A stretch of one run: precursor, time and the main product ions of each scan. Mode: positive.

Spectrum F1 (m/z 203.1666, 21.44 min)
strong (>30%): 81.069 95.087 105.071 119.085 133.100 147.119
medium (5-30%): 91.053 93.070 107.084 109.101

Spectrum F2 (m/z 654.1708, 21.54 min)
strong (>30%): 594.168 595.169 596.172
medium (5-30%): 597.182
weak (<5%): 423.664 522.131 594.369 601.542 647.754

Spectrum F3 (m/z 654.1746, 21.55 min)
strong (>30%): 594.164 595.174 596.166
medium (5-30%): 597.168
weak (<5%): 270.228 321.176 520.134 595.330 630.580 637.347

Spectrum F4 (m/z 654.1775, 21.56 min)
strong (>30%): 594.165 596.167 654.182
medium (5-30%): 595.170 597.158
weak (<5%): 343.234 489.146 579.201 597.265 598.508

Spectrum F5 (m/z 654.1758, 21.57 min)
strong (>30%): 594.171 595.172 596.165 654.182
medium (5-30%): 597.179
weak (<5%): 522.119 594.388 596.525

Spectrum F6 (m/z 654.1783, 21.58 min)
strong (>30%): 594.164 595.173 596.163 654.185
medium (5-30%): 597.175
weak (<5%): 302.203 522.130 606.042 624.986

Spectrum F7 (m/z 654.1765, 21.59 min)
strong (>30%): 594.165 595.173 596.171 654.180
medium (5-30%): 597.176
weak (<5%): 519.777 522.121 522.174 595.380 626.178

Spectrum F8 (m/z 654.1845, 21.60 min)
strong (>30%): 594.170 595.169 654.192
medium (5-30%): 594.311 596.170
weak (<5%): 521.162 595.359 597.170

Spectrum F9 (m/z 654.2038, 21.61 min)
strong (>30%): 594.167 595.169 596.164
medium (5-30%): 597.212
weak (<5%): 641.007

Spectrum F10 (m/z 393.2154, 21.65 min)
strong (>30%): 203.070 221.079 315.197 357.202 376.255
medium (5-30%): 205.083 245.082 259.135 316.199 377.266

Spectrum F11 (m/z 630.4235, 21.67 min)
strong (>30%): 203.178 375.216
medium (5-30%): 147.114 204.180 221.188 263.087 333.202 357.204 376.218 393.229

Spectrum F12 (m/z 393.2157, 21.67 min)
strong (>30%): 203.072 221.082 263.091 315.196 357.211 376.258
medium (5-30%): 245.079 259.134 316.190 377.261

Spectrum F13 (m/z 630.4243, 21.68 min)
strong (>30%): 203.179 375.218
medium (5-30%): 204.183 221.191 263.092 333.206 357.207 376.218 376.264 393.228

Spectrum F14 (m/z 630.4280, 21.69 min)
strong (>30%): 203.180 375.219
medium (5-30%): 204.182 221.190 263.093 315.195 333.207 357.207 376.217 393.220

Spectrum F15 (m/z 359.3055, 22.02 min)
strong (>30%): 71.085 81.071 83.085 85.101 95.086 97.098 109.101
medium (5-30%): 67.053 111.116 267.271

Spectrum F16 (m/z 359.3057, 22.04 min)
strong (>30%): 71.085 81.069 83.087 85.101 95.085 99.117 109.100 123.116 341.302
medium (5-30%): 69.067

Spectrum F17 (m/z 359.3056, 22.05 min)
strong (>30%): 71.086 81.070 83.085 85.101 95.085 97.103
medium (5-30%): 67.057 99.117 109.104 123.117

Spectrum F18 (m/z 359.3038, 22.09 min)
strong (>30%): 71.086 81.069 85.100 95.086 97.102 109.100
medium (5-30%): 67.054 69.069 83.088 123.116

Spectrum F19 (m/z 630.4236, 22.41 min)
strong (>30%): 203.180 375.217
medium (5-30%): 175.149 204.180 221.193 222.198 263.092 357.201 376.219 393.232

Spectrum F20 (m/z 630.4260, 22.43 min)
strong (>30%): 203.179 375.217
medium (5-30%): 177.159 204.184 221.189 263.095 333.204 357.209 376.218 393.228

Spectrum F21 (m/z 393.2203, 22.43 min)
strong (>30%): 315.189 376.258
medium (5-30%): 203.075 221.080 222.087 245.090 259.131 259.163 357.206 377.271

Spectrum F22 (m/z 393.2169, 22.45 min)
strong (>30%): 315.195 376.258
medium (5-30%): 203.070 221.081 245.080 259.130 316.199 357.207 375.208 377.255

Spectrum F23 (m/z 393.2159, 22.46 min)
strong (>30%): 221.080 315.193 376.257 377.263
medium (5-30%): 203.069 245.078 245.116 259.135 357.207 375.220

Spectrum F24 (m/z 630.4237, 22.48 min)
strong (>30%): 203.181 221.188 375.218
medium (5-30%): 163.150 204.183 263.093 333.204 357.201 376.217 393.223

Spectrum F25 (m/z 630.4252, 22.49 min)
strong (>30%): 203.180 375.217
medium (5-30%): 204.182 221.192 222.195 263.090 333.210 357.208 376.220 393.229

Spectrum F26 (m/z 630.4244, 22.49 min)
strong (>30%): 203.180 375.217
medium (5-30%): 177.161 204.182 221.191 263.091 333.204 357.210 376.216 393.228

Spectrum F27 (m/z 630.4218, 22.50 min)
strong (>30%): 203.180 221.190 375.214
medium (5-30%): 204.183 222.195 263.087 333.209 357.208 376.218 393.225

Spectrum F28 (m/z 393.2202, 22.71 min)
strong (>30%): 376.258
medium (5-30%): 203.065 221.081 259.133 315.192 316.242 377.262
weak (<5%): 222.092 245.079 358.192

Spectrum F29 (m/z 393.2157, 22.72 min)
strong (>30%): 376.258
medium (5-30%): 217.080 221.081 245.088 259.131 263.092 315.192 375.210 377.262
weak (<5%): 358.197

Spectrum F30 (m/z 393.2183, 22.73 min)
strong (>30%): 376.259
medium (5-30%): 203.072 221.079 231.102 259.138 315.194 316.194 377.264
weak (<5%): 245.082 263.092

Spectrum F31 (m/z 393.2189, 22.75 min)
strong (>30%): 315.197 376.259
medium (5-30%): 203.069 221.086 259.137 263.089 316.223 357.202 375.216 377.260

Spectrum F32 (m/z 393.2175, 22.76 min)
strong (>30%): 315.195 376.257 377.258
medium (5-30%): 203.070 221.081 222.085 259.130 263.091 316.196 357.205

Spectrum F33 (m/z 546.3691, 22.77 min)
strong (>30%): 263.092 333.204 357.201 375.217
medium (5-30%): 137.132 221.085 315.199 358.207 376.229 393.222

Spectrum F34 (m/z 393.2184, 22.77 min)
strong (>30%): 376.260
medium (5-30%): 203.072 221.080 222.104 259.136 263.090 315.194 357.207 375.226 377.270

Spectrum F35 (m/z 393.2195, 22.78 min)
strong (>30%): 376.258
medium (5-30%): 203.070 221.078 245.080 259.138 263.090 315.190 357.205 375.212 377.261

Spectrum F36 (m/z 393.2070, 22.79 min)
strong (>30%): 376.256
medium (5-30%): 203.075 221.090 245.089 245.156 315.192 357.205 358.216 377.262 378.258

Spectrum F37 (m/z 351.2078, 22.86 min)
strong (>30%): 203.070 221.081
medium (5-30%): 163.030 189.053 204.069 207.063 217.115 222.095 231.094 315.192

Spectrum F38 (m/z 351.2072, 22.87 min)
strong (>30%): 203.069 221.080
medium (5-30%): 163.043 165.055 181.049 189.056 204.073 207.068 222.085 315.196

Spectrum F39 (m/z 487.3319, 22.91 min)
strong (>30%): 81.069 137.131 221.081 333.204
medium (5-30%): 138.136 207.065 222.083 315.199 334.205 351.217

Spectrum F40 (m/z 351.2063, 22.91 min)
strong (>30%): 203.069 221.080
medium (5-30%): 137.057 163.038 189.055 204.072 207.063 217.087 222.084 315.199

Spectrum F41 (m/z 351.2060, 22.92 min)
strong (>30%): 203.070 221.081
medium (5-30%): 163.038 189.057 204.076 207.065 217.086 222.082 315.195 333.218

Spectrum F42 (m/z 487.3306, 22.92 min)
strong (>30%): 81.070 137.134 221.081 333.207
medium (5-30%): 181.048 203.072 222.081 315.189 334.207 351.222

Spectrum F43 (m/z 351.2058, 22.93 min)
strong (>30%): 203.069 221.080
medium (5-30%): 163.037 165.057 181.048 189.053 204.072 207.063 222.086 315.194

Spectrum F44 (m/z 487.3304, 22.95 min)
strong (>30%): 81.069 137.132 221.081 333.205
medium (5-30%): 138.136 203.070 222.087 315.194 334.211 351.220

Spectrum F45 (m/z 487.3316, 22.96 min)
strong (>30%): 81.069 137.133 221.081 333.205
medium (5-30%): 138.135 203.072 222.084 315.195 334.208 351.214

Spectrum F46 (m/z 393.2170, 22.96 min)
strong (>30%): 376.260
medium (5-30%): 203.066 221.081 245.079 245.127 259.138 263.097 315.191 357.208 377.267

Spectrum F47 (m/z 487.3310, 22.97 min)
strong (>30%): 81.069 137.133 221.081 333.206
medium (5-30%): 138.135 207.066 222.084 315.195 334.209 351.215

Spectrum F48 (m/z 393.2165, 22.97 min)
strong (>30%): 221.081 315.194 376.261
medium (5-30%): 203.075 245.081 245.112 259.134 263.089 357.205 377.265

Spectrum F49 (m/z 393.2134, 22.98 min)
strong (>30%): 221.081 315.191 376.258
medium (5-30%): 203.070 217.094 259.134 263.087 316.196 357.208 377.262

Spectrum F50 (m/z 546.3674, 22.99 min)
strong (>30%): 263.092 333.204 357.204 375.216
medium (5-30%): 137.132 221.078 315.191 334.203 358.207 376.216

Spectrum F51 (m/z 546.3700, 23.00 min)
strong (>30%): 263.089 333.203 357.203 375.218
medium (5-30%): 81.069 137.131 221.077 315.199 358.205 376.221

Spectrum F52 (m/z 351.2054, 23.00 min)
strong (>30%): 203.068 221.079
medium (5-30%): 149.023 163.040 181.048 189.058 204.073 207.067 217.088 315.199

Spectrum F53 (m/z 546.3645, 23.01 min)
strong (>30%): 263.092 333.199 357.202 375.215
medium (5-30%): 81.069 137.131 221.085 315.198 358.209 376.221

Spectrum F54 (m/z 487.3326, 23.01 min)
strong (>30%): 81.070 137.133 221.081 333.206
medium (5-30%): 203.073 207.067 222.083 315.192 334.214 351.217

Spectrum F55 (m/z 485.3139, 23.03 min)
strong (>30%): 81.069 137.132 221.080 333.207
medium (5-30%): 203.076 207.069 315.196 331.189 334.209 351.220

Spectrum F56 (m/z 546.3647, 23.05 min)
strong (>30%): 137.132 263.092 333.206 357.211 375.217 376.218
medium (5-30%): 81.069 221.077 315.193 358.208

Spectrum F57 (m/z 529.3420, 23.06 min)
strong (>30%): 137.132 357.201 375.214
medium (5-30%): 81.068 221.080 263.095 315.199 333.210 358.206 376.219

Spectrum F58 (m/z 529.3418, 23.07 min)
strong (>30%): 81.071 137.134 263.094 315.194 333.210 357.208 375.219
medium (5-30%): 95.086 221.081 358.210

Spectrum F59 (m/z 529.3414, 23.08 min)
strong (>30%): 81.069 137.132 221.081 263.090 333.206 357.207 358.208 375.220 376.225
medium (5-30%): 315.199

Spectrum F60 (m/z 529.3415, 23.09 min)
strong (>30%): 81.071 137.132 221.081 263.090 315.194 333.205 357.203 358.208 375.218 376.221

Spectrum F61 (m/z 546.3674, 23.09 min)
strong (>30%): 137.135 263.089 333.207 357.205 375.216
medium (5-30%): 81.070 221.076 315.198 358.211 376.221

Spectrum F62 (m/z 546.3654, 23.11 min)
strong (>30%): 137.132 263.089 333.205 357.204 375.217
medium (5-30%): 81.068 221.082 315.193 358.207 376.222

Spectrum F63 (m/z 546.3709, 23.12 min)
strong (>30%): 137.133 263.090 333.206 357.206 375.217
medium (5-30%): 81.070 221.084 315.197 358.211 376.219

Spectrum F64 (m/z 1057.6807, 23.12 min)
strong (>30%): 375.217 393.228 529.355
medium (5-30%): 376.225 394.233 511.345 530.359
weak (<5%): 137.130 333.203 395.240

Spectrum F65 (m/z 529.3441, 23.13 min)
strong (>30%): 81.070 137.132 221.080 263.092 315.194 333.205 357.207 375.217
medium (5-30%): 358.213 376.215

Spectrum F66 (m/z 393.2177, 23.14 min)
strong (>30%): 203.075 221.081 315.195 357.206 376.261
medium (5-30%): 245.080 245.121 259.134 263.093 358.212

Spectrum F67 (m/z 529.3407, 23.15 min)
strong (>30%): 81.070 137.132 263.092 315.195 333.206 357.205 375.216
medium (5-30%): 221.082 358.209 376.219

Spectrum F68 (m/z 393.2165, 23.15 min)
strong (>30%): 203.072 221.079 315.195 357.209 376.256
medium (5-30%): 245.087 259.137 263.091 316.194 377.262

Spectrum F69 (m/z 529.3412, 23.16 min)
strong (>30%): 81.070 137.133 263.092 315.197 333.205 357.206 375.216
medium (5-30%): 221.080 358.211 376.220

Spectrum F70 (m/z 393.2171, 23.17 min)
strong (>30%): 203.070 221.080 245.083 259.132 315.196 316.197 357.203 376.260
medium (5-30%): 263.088 375.213

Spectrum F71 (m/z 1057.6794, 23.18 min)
strong (>30%): 375.216 393.227 529.351
medium (5-30%): 137.134 376.219 394.230 511.340 530.354
weak (<5%): 395.237 531.370

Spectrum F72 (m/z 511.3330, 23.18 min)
strong (>30%): 375.217 376.218
medium (5-30%): 81.069 137.133 138.139 245.088 331.164 357.204 375.362

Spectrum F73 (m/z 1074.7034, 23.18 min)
strong (>30%): 393.227 529.351 530.363 546.378
medium (5-30%): 375.219 394.227 511.347 547.380 547.447 548.384

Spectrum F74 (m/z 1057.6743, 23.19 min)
strong (>30%): 375.218 393.228 529.355
medium (5-30%): 376.224 394.229 511.341 530.356
weak (<5%): 137.129 395.246 531.354

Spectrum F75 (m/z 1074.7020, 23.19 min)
strong (>30%): 393.227 529.350 530.353 546.377
medium (5-30%): 394.227 511.337 547.377
weak (<5%): 375.215 529.534 531.359

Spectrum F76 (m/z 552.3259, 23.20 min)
strong (>30%): 397.196 415.208 416.217
medium (5-30%): 203.178 221.082 333.203 398.195 416.297
weak (<5%): 397.314

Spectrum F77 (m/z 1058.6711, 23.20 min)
strong (>30%): 375.217 393.228 529.350
medium (5-30%): 376.216 394.233 511.344 530.354
weak (<5%): 333.204 395.236 512.339

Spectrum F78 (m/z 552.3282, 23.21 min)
strong (>30%): 397.197 415.206 552.334
medium (5-30%): 107.082 163.063 203.184 333.199 334.195 416.217 417.204

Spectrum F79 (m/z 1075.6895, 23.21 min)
strong (>30%): 393.228 529.352 530.357 546.377 547.379
medium (5-30%): 394.227 531.351 546.488 548.380 551.320

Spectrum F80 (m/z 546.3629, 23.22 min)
strong (>30%): 137.133 263.093 333.206 357.206 375.216 376.219
medium (5-30%): 81.070 221.082 315.195 358.210

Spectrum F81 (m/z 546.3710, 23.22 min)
strong (>30%): 137.133 333.206 357.206 375.217
medium (5-30%): 81.069 221.083 263.091 315.197 358.209 376.219

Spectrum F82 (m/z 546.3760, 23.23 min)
strong (>30%): 137.133 263.091 333.205 357.204 375.215
medium (5-30%): 81.069 221.082 315.193 358.210 376.220

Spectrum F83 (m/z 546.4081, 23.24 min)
strong (>30%): 137.133 263.092 333.206 357.206 375.217
medium (5-30%): 81.070 221.083 315.198 358.209 376.221

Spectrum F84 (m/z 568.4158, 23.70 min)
strong (>30%): 119.087 133.100 145.100 157.102 159.115 173.132 175.147 185.135 338.257 476.367

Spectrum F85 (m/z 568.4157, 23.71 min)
strong (>30%): 119.085 133.101 145.102 159.114 171.118 173.131 175.148 338.258 476.367 477.369

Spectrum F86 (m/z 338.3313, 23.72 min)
strong (>30%): 69.070 71.085 81.068 83.086 97.102 100.078 114.090
medium (5-30%): 85.101 95.086 111.116

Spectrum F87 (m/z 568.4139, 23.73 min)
strong (>30%): 119.085 133.103 145.102 147.119 159.114 173.132 175.147 338.262 430.321 476.365

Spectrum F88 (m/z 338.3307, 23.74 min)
strong (>30%): 69.069 71.085 83.085 95.085 97.101 100.076 111.080 111.117 114.091 121.101

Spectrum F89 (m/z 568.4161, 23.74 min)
strong (>30%): 119.085 121.100 133.102 145.101 173.133 175.144 185.133 209.131 338.259 476.360

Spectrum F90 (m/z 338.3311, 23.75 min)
strong (>30%): 69.070 71.085 81.069 83.085 85.101 95.087 97.101 111.081 111.117 114.093

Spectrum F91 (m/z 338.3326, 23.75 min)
strong (>30%): 69.070 71.085 83.085 85.100 95.084 97.102 100.076 114.092 121.101 163.147

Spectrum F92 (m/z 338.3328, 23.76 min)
strong (>30%): 69.069 71.086 81.071 83.085 85.102 95.086 97.101 100.075 114.091 135.117

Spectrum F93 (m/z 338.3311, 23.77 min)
strong (>30%): 69.070 71.084 81.069 83.085 95.085 97.101 109.102 111.116
medium (5-30%): 100.074 135.118

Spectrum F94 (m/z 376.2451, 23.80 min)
strong (>30%): 166.023 209.138 275.172 292.195 293.184 302.187

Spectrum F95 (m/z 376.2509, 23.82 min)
strong (>30%): 209.125 293.198 302.186
medium (5-30%): 208.146 221.082 253.228 302.240

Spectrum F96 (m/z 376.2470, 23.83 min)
strong (>30%): 209.130 292.201 293.199 302.173 302.218 303.186
medium (5-30%): 357.205

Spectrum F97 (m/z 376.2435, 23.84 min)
strong (>30%): 292.207 293.183 302.178 303.173 358.248
medium (5-30%): 276.180

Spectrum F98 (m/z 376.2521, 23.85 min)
strong (>30%): 376.257
medium (5-30%): 109.103 141.062 270.237 292.228 293.184 302.181
weak (<5%): 198.130 209.141 210.121

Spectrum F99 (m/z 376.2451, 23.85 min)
strong (>30%): 215.139 275.171 292.207 293.193 302.196 303.203

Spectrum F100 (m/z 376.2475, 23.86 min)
strong (>30%): 205.088 245.106 292.196 293.185 302.182 358.302

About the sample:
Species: Eremophila decipiens
Acquired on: micrOTOF-Q II
Preparation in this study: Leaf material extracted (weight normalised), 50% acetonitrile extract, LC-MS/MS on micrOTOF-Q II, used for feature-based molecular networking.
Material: leaf extract
Setting: eremean
Phylogenetic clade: h14
Dataset: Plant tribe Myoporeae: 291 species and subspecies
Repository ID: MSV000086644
